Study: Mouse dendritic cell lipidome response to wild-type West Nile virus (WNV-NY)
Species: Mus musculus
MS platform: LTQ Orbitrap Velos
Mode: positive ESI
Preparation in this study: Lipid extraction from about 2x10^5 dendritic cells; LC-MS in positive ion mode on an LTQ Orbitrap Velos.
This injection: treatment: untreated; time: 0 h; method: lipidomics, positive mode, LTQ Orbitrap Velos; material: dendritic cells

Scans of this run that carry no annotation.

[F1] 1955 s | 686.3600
MZ  rel. int.
304.920  82
334.211  94
342.008  150
357.178  97
369.197  60
386.233  145
405.229  234
409.223  67
427.303  121
429.133  223
430.159  110
431.154  322
496.259  106
523.137  60
545.872  55
571.510  104
574.340  73
612.600  76
625.358  57
629.584  54
630.482  145
651.523  267
663.263  96
668.524  236
669.402  1000
671.078  102
677.412  56
678.360  78

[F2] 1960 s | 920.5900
MZ  rel. int.
582.266  55
583.305  49
637.362  332
638.362  966
639.359  1000

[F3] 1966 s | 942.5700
MZ  rel. int.
283.255  394
341.261  134
446.301  667
492.381  282
560.973  344
575.455  234
603.368  125
618.381  107
625.040  900
637.392  787
638.370  118
660.434  158
661.610  860
686.536  566
705.613  497
723.096  237
724.344  133
794.902  289
801.773  1000
826.094  228
859.706  135
920.306  524
924.601  540
925.899  485

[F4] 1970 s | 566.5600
MZ  rel. int.
249.312  39
267.285  28
272.141  30
283.269  828
284.305  1000
492.221  24
510.081  177
549.445  45
557.539  21

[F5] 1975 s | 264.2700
MZ  rel. int.
69.066  42
82.970  26
97.125  171
109.141  111
121.151  48
125.150  50
127.084  36
135.179  147
137.174  116
138.173  21
151.143  114
165.156  27
177.860  34
247.238  1000

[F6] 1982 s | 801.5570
MZ  rel. int.
203.116  69
219.164  1000
219.993  25
504.297  22
560.139  38
728.353  105
783.218  21
784.439  266

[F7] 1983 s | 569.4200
MZ  rel. int.
288.250  1000
403.288  20
428.773  52
429.448  27
436.524  25
495.341  23
497.483  105
513.290  98
523.314  21
533.274  31
551.427  215
552.478  80
553.270  26

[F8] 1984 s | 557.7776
MZ  rel. int.
248.139  38
275.115  58
285.298  36
295.256  78
296.224  35
311.331  137
313.133  719
314.107  43
327.261  43
371.315  56
414.430  72
428.381  59
436.769  40
446.541  43
459.455  51
460.536  47
501.220  191
502.314  68
505.663  43
511.713  75
521.441  41
522.569  347
523.556  187
525.571  36
539.338  136
540.479  1000
541.501  200
549.074  428

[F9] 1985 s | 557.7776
MZ  rel. int.
275.114  37
276.249  35
277.324  46
293.997  36
305.288  60
313.113  247
314.303  70
372.348  37
377.368  38
407.960  43
412.160  36
417.107  52
442.443  51
444.924  53
478.275  56
485.383  36
501.244  166
505.668  67
512.117  40
513.450  68
515.545  55
522.537  159
523.632  145
539.430  189
540.577  1000
541.444  134
549.122  297
549.947  42

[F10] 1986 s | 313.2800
MZ  rel. int.
81.079  198
83.118  220
85.086  103
89.081  23
95.048  245
109.084  275
111.076  56
123.051  174
125.109  90
137.160  151
139.127  38
151.145  72
165.198  55
221.202  131
239.203  685
257.199  1000
295.289  25

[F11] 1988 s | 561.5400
MZ  rel. int.
155.111  31
161.100  57
267.173  65
280.243  258
282.348  140
308.917  33
337.189  26
361.277  24
415.129  54
420.293  39
429.318  36
459.529  30
473.464  65
477.447  44
501.416  58
502.513  28
510.063  44
525.410  56
526.526  414
527.218  27
530.101  32
539.312  81
543.489  317
544.660  1000
545.390  42
546.285  27
551.205  60
552.959  48

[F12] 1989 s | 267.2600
MZ  rel. int.
96.091  37
97.130  100
112.136  54
122.151  21
125.070  27
127.151  48
136.142  31
137.168  64
138.122  88
139.177  21
150.157  107
152.153  47
153.120  32
157.189  34
163.204  37
166.192  29
178.180  51
183.199  38
195.227  22
248.311  311
249.293  1000

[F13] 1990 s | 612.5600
MZ  rel. int.
113.888  38
118.109  36
119.057  41
140.865  34
147.118  130
149.097  39
156.967  34
160.131  38
176.812  39
181.027  125
219.176  123
221.086  90
283.112  87
285.013  42
286.822  39
287.009  55
310.030  38
313.123  298
355.072  67
356.076  73
357.072  168
369.186  351
444.183  115
499.245  270
500.247  1000
556.306  191
557.209  262

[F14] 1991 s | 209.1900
MZ  rel. int.
81.093  28
83.113  31
95.130  65
97.102  58
107.129  21
109.106  114
121.103  53
125.101  67
127.159  26
135.089  127
137.150  25
139.096  45
149.040  61
153.148  24
191.183  1000

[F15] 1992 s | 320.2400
MZ  rel. int.
254.750  260
264.052  1000
272.338  293
277.740  302
318.215  390

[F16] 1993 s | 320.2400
MZ  rel. int.
95.042  83
110.095  82
112.013  29
124.078  19
135.110  38
137.123  54
166.063  65
177.037  53
183.081  59
184.165  68
190.096  50
194.100  88
208.987  42
218.267  88
223.129  259
236.264  41
245.278  72
263.120  134
264.056  220
264.926  67
267.198  106
283.837  60
285.333  62
291.245  35
303.179  259
318.201  104
320.236  1000

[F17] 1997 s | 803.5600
MZ  rel. int.
203.183  71
204.210  33
219.157  1000
220.156  657
221.219  184
486.266  23
505.043  28
522.263  110
523.322  20
560.183  21
561.634  44
585.380  26
663.043  78
663.916  91
674.559  20
729.861  32
730.573  106
747.482  34
758.909  21
759.734  23
784.212  22
785.505  182
786.547  547
788.624  20

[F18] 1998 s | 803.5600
MZ  rel. int.
203.162  80
204.142  53
219.115  898
220.110  1000
221.091  171
407.845  25
425.430  32
505.231  37
522.130  116
560.212  46
561.449  27
562.217  44
563.547  36
617.358  40
618.322  22
662.930  49
663.846  125
673.256  23
674.381  41
709.282  25
729.258  86
730.432  161
743.808  22
767.708  23
784.941  138
785.861  280
786.564  641
787.495  23

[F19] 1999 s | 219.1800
MZ  rel. int.
86.001  35
107.074  609
121.041  771
123.054  23
135.033  869
140.996  121
149.121  1000
163.086  688
177.088  414
191.144  31
201.182  57
203.127  32
204.172  22

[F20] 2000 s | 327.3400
MZ  rel. int.
95.088  29
97.102  35
98.985  1000
153.146  30
174.994  407
229.756  30
233.038  36
236.858  40
251.002  59
257.137  43
282.285  139
310.307  154
327.343  155

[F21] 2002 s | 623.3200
MZ  rel. int.
215.203  38
241.201  40
271.238  42
273.238  46
279.189  49
280.230  50
295.178  53
321.058  42
335.230  72
336.235  90
337.220  85
351.303  35
377.170  111
378.205  74
417.165  138
433.214  474
434.206  737
435.254  266
453.241  36
454.222  62
455.275  42
509.233  77
510.234  266
511.253  376
565.444  42
566.354  353
567.307  1000
605.558  61

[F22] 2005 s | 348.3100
MZ  rel. int.
108.045  558
223.941  464
331.297  1000
346.179  598

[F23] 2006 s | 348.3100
MZ  rel. int.
90.080  73
125.168  64
133.106  272
151.175  819
152.043  216
161.127  127
172.928  75
182.232  82
193.161  215
201.225  122
204.098  117
215.098  81
221.269  86
229.149  95
245.298  63
263.831  89
272.099  68
280.238  305
285.314  68
288.217  92
291.229  91
292.264  108
302.286  190
320.390  171
330.260  1000
331.304  854
332.031  155
339.376  199

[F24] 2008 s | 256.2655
MZ  rel. int.
69.092  76
86.031  56
88.091  957
95.020  133
100.130  255
102.097  1000
109.097  163
116.143  476
137.075  178
172.128  212
201.254  167
241.217  192

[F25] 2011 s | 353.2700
MZ  rel. int.
88.057  990
89.080  157
95.103  85
109.125  104
123.035  120
127.134  62
137.083  79
151.091  279
165.079  106
179.191  127
191.160  140
193.151  145
205.212  90
233.165  61
248.200  62
263.281  78
265.298  205
269.225  65
281.216  210
282.333  185
295.280  84
299.249  68
309.138  84
317.375  393
318.366  158
325.288  70
335.247  1000
336.316  311

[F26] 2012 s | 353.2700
MZ  rel. int.
95.123  59
109.120  184
111.133  91
123.056  135
137.142  94
139.161  62
151.146  228
165.176  103
177.138  68
179.210  105
193.127  165
205.236  61
211.241  59
213.230  60
247.313  181
248.306  71
265.273  145
266.336  111
275.322  119
281.197  335
283.305  410
293.337  54
295.304  77
297.320  55
299.315  75
317.355  350
335.345  1000
336.353  393

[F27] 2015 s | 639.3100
MZ  rel. int.
331.132  23
387.196  31
393.089  26
394.092  34
395.095  22
433.158  44
526.188  74
527.191  186
582.250  224
583.253  1000
639.317  385

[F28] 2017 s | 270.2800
MZ  rel. int.
88.028  39
100.095  24
130.124  52
153.097  33
156.173  70
158.204  1000
172.079  81
196.158  25
198.254  26
210.167  114
213.198  29
214.272  84
216.246  54
234.298  38
252.310  301
253.298  188

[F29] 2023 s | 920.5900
MZ  rel. int.
582.479  34
583.289  27
637.349  245
638.343  861
639.370  1000
640.138  30

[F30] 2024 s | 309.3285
MZ  rel. int.
83.066  33
111.143  64
123.131  38
137.102  47
151.134  60
167.159  35
175.126  37
177.176  27
185.037  40
193.127  37
195.140  34
197.142  71
199.067  46
207.170  34
211.114  59
212.130  28
221.213  55
225.214  33
227.147  30
239.215  40
253.130  33
265.162  40
273.284  98
281.278  33
282.266  111
283.311  35
291.211  1000
292.073  121

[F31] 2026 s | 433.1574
MZ  rel. int.
159.069  33
215.094  89
222.948  76
244.979  106
271.177  60
279.096  278
320.969  360
322.979  48
335.134  397
377.072  1000
378.011  24
415.341  95
416.358  58
433.154  278

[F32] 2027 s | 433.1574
MZ  rel. int.
215.094  89
223.022  81
226.932  25
244.991  93
271.176  76
279.054  267
320.990  306
335.155  375
377.068  1000
377.980  21
415.366  82
416.361  45

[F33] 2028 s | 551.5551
MZ  rel. int.
184.111  33
267.213  72
269.114  39
270.307  538
282.204  1000
295.208  140
320.065  33
323.362  77
335.234  33
370.236  32
380.344  36
393.256  37
422.441  112
458.851  40
461.553  47
463.372  73
466.243  35
479.403  78
490.414  36
491.506  120
493.516  32
495.329  252
515.469  32
519.508  43
521.368  45
533.443  491
534.431  96
540.089  41

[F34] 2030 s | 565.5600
MZ  rel. int.
266.219  46
282.275  559
283.299  1000
284.277  474
335.269  24
509.188  157

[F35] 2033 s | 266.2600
MZ  rel. int.
71.101  24
81.082  53
83.092  57
95.085  110
97.113  82
109.097  76
110.058  43
111.148  76
112.104  29
121.149  39
122.062  27
123.095  63
125.166  25
136.161  52
137.157  46
138.131  24
139.120  24
149.096  86
150.135  34
151.188  56
152.084  54
163.174  58
164.207  68
165.212  49
177.182  34
178.188  36
247.215  414
248.229  1000

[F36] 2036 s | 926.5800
MZ  rel. int.
290.174  254
425.402  368
506.111  343
520.548  325
548.472  282
564.270  237
579.702  357
589.423  640
603.575  287
631.499  326
644.354  521
694.416  218
698.703  293
708.597  495
768.402  474
778.454  1000
785.694  469
842.856  132
853.484  293
863.305  192
866.776  346
886.905  556
889.521  285
895.402  150
896.366  790
909.739  119

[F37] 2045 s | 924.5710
MZ  rel. int.
532.859  68
559.359  26
577.557  24
578.607  38
599.280  49
640.544  66
641.282  59
642.086  49
643.295  1000
676.369  37
683.467  80
706.438  95
711.341  54
741.581  35
755.465  55
789.125  86
791.770  74
797.035  167
826.215  165
840.713  112
865.690  60
868.593  98
871.291  45
881.151  43
883.519  46
895.238  36
906.802  308
907.538  35

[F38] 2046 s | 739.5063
MZ  rel. int.
170.031  26
203.155  24
219.159  299
303.138  172
388.227  23
521.371  1000
522.001  46
683.585  20
721.526  66

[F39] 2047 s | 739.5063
MZ  rel. int.
170.109  30
203.122  23
219.145  270
303.157  156
521.379  1000
522.055  47
721.554  59
739.496  290

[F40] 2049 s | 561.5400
MZ  rel. int.
150.921  308
155.959  316
193.090  336
215.062  321
223.799  308
263.239  394
263.712  336
267.804  410
280.269  394
332.300  354
372.006  271
449.018  337
474.813  318
526.501  498
544.508  1000

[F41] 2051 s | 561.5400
MZ  rel. int.
236.146  114
245.214  57
252.097  46
280.322  795
281.344  39
282.287  480
293.316  38
299.147  41
320.353  30
349.317  37
352.407  76
448.661  65
457.493  312
458.429  75
459.436  41
469.417  30
488.406  76
489.524  65
491.810  30
499.591  36
501.566  101
505.256  97
526.589  184
527.852  54
531.349  211
534.529  31
543.474  383
544.559  1000

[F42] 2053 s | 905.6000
MZ  rel. int.
306.903  396
329.331  236
383.163  224
545.220  408
552.574  370
594.271  372
604.702  532
606.690  228
623.552  1000
624.626  532
634.761  253
645.504  278
653.792  307
656.939  423
677.330  190
711.108  263
757.403  189
764.387  349
773.428  362
776.115  342
843.808  217
844.706  333
846.543  356
849.439  573
863.421  192
873.258  188
888.844  784
897.244  499

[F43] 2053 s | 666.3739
MZ  rel. int.
215.145  23
223.053  43
271.208  84
279.116  102
311.297  47
335.180  115
433.157  59
453.126  87
509.189  430
565.252  159
621.315  1000

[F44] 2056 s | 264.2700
MZ  rel. int.
109.123  112
121.140  41
123.131  66
125.134  22
135.068  54
139.128  28
149.187  60
151.155  49
163.191  99
164.195  24
165.200  35
209.255  21
247.201  1000

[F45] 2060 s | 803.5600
MZ  rel. int.
175.187  44
204.216  80
219.150  969
220.147  1000
221.240  198
233.130  63
283.325  135
291.208  42
407.298  71
495.584  57
505.236  39
521.366  39
522.287  102
558.434  43
560.779  62
561.579  48
562.342  71
583.100  46
590.020  50
598.507  51
612.004  84
663.085  41
705.960  45
729.549  78
730.460  182
763.026  36
785.449  310
786.527  628

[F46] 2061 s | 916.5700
MZ  rel. int.
282.350  52
579.317  127
635.368  1000
637.338  69
881.639  23
899.552  111

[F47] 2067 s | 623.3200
MZ  rel. int.
241.211  39
242.242  54
271.264  47
272.237  87
273.230  51
279.055  60
280.108  62
295.027  40
296.176  55
321.073  55
335.226  74
336.244  83
337.212  91
352.325  53
377.144  88
378.155  90
417.210  224
433.178  445
434.200  733
435.167  255
453.185  40
454.179  79
509.237  68
510.211  283
511.274  349
565.314  68
566.309  486
567.395  1000

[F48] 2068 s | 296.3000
MZ  rel. int.
111.099  33
114.065  133
121.136  38
128.110  202
135.108  51
139.121  35
142.065  220
149.109  92
153.133  20
156.078  233
163.165  49
165.120  27
170.053  275
177.138  63
181.191  32
184.140  290
198.151  297
212.207  248
226.199  242
240.208  234
243.240  50
247.171  725
254.201  86
261.231  118
265.213  594
278.204  181
279.162  1000
279.839  51

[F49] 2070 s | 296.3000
MZ  rel. int.
81.095  39
95.118  49
97.127  32
100.095  51
114.111  98
128.095  290
142.109  303
149.102  62
153.169  32
156.183  268
167.196  29
170.159  302
177.207  35
184.168  261
198.195  284
212.194  281
223.277  24
226.228  290
233.240  27
240.251  306
247.256  746
251.304  34
254.237  88
261.091  85
265.265  616
278.257  250
279.243  1000

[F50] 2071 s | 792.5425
MZ  rel. int.
455.124  115
510.406  48
511.267  1000
512.089  29
521.569  25
549.531  23
607.604  24
651.576  577
677.431  22
774.694  29

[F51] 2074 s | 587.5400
MZ  rel. int.
159.090  74
241.156  81
305.312  92
306.216  199
308.267  102
324.329  75
370.224  258
375.336  115
379.427  69
402.394  85
447.421  74
461.514  82
462.262  68
477.479  186
487.451  85
513.391  74
527.452  119
531.324  709
532.538  70
543.438  81
552.799  125
555.454  74
560.351  72
566.169  71
569.514  1000
570.431  767
578.241  187
579.632  103
